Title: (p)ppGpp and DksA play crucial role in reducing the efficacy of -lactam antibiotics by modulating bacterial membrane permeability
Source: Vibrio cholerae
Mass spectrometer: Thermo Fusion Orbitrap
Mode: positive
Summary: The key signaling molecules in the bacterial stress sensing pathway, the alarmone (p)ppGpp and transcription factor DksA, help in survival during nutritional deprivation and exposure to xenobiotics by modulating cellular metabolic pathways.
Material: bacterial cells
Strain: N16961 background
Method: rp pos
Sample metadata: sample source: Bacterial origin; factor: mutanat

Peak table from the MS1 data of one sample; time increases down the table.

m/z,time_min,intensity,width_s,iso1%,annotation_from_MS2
139.1118,8.70,2.8e5,610,-,Isophorone; C9H14O [M+H]+
275.0803,8.70,9.7e4,7,-,
135.0653,8.70,9.4e4,7,-,
291.0527,8.70,6.3e4,7,-,
229.0838,8.70,5.6e4,11,-,
211.1331,8.73,1.1e6,7,14,C12H19O3+
233.1150,8.73,7.9e5,7,13,
423.2355,8.73,1.1e5,5,-,
271.0941,8.76,1.1e5,7,14,
249.1122,8.76,6.2e4,11,-,
225.1097,8.76,4.5e4,12,-,
257.1359,8.79,7.9e4,9,-,
116.9860,8.82,2.9e5,124,3,
136.0734,8.82,5.1e4,227,-,
240.2015,8.85,9.5e4,255,-,
246.2429,8.88,2.7e6,9,16,C14H32NO2+
237.1097,8.88,1.0e5,7,-,
290.2690,8.91,3.7e5,5,-,
117.0911,8.91,1.1e5,39,7,
304.2483,8.91,7.6e4,7,-,C16H34NO4+
750.1884,8.94,2.1e5,7,41,
772.1707,8.94,7.5e4,7,41,
227.1254,8.97,8.9e4,7,-,
233.1512,8.97,8.5e4,11,13,
207.0992,8.97,4.9e4,7,-,
239.1983,9.02,6.5e5,296,-,
297.2400,9.02,3.8e5,172,18,C16H34NaO3+
309.2037,9.02,8.7e4,170,18,
221.1536,9.05,6.2e4,65,-,C14H21O2+
351.2490,9.08,9.6e4,9,18,
193.1587,9.11,1.3e5,9,16,C13H21O+
233.1512,9.11,1.0e5,9,-,C13H22NaO2+
306.2639,9.11,5.8e4,7,22,
245.0786,9.14,8.3e5,5,12,
149.0234,9.14,6.7e4,9,-,
162.0761,9.17,2.7e5,158,7,C6H12NO4+
177.0547,9.17,2.2e5,7,-,
223.0965,9.17,2.2e5,7,-,
255.1566,9.17,8.1e4,243,-,C12H24NaO4+
97.1013,9.17,4.7e4,20,-,
268.1544,9.20,2.8e5,5,-,
273.1097,9.20,2.6e5,7,-,
283.2244,9.20,2.0e5,167,17,C15H32NaO3+
274.2013,9.20,1.1e5,5,-,C14H28NO4+
213.1461,9.20,9.1e4,7,-,
331.2228,9.23,1.3e5,5,-,C16H31N2O5+
301.1047,9.23,7.5e4,7,-,
191.1066,9.23,4.6e4,14,-,
228.1959,9.26,7.9e5,7,15,C13H26NO2+
282.2041,9.26,6.0e5,7,14,
277.1410,9.26,4.7e5,7,-,C14H22NaO4+
255.1594,9.26,4.6e5,5,13,C14H23O4+
272.1856,9.26,1.9e5,11,-,C14H26NO4+
250.1777,9.26,1.6e5,7,-,
134.0813,9.26,4.5e4,137,-,
158.1540,9.29,5.5e5,7,-,C9H20NO+
180.1359,9.29,1.3e5,9,-,
193.1199,9.29,1.3e5,7,-,C12H17O2+
247.1304,9.29,9.9e4,7,-,
171.1380,9.29,9.2e4,7,-,
241.1409,9.29,5.0e4,7,-,
409.1623,9.32,1.1e6,7,-,
404.2069,9.32,9.0e5,7,-,C22H30NO6+
387.1803,9.32,5.3e5,7,-,C22H27O6+
215.1254,9.32,5.4e4,181,-,
195.1379,9.32,5.3e4,9,-,
706.2718,9.35,9.4e4,5,-,
274.2742,9.38,1.8e7,5,16,
272.2585,9.38,4.3e5,5,-,C16H34NO2+
353.6396,9.38,1.2e5,7,-,
649.5261,9.41,6.3e5,5,-,
235.1693,9.41,6.0e4,9,-,
376.2596,9.44,4.2e7,7,22,C21H34N3O3+
398.2415,9.44,1.5e7,9,22,
393.2862,9.44,1.2e7,9,22,
773.4937,9.44,8.8e6,5,49,
768.5381,9.44,3.8e6,5,45,
290.2690,9.44,1.8e6,7,16,C16H36NO3+
230.2479,9.44,1.2e6,5,16,
421.3172,9.44,5.6e5,9,22,
449.3486,9.44,4.4e5,9,24,
537.3282,9.44,4.1e5,9,27,
476.1842,9.44,3.6e5,5,25,
444.2343,9.44,2.5e5,5,-,
460.2118,9.44,2.3e5,7,28,
414.2154,9.44,1.9e5,7,-,
455.3016,9.44,1.5e5,7,-,
483.2190,9.44,1.1e5,7,-,
456.1999,9.44,9.7e4,5,-,
796.5693,9.44,9.3e4,7,-,
463.3278,9.44,8.8e4,7,-,
789.4676,9.44,8.6e4,5,-,
432.1789,9.44,6.9e4,7,-,
465.3073,9.44,5.6e4,7,-,
466.2291,9.44,4.8e4,5,-,
672.4922,9.47,7.7e4,7,44,
509.3334,9.47,7.6e4,7,-,
437.1934,9.50,6.8e5,5,25,
415.2115,9.50,5.1e5,5,-,
432.2380,9.50,3.2e5,11,27,
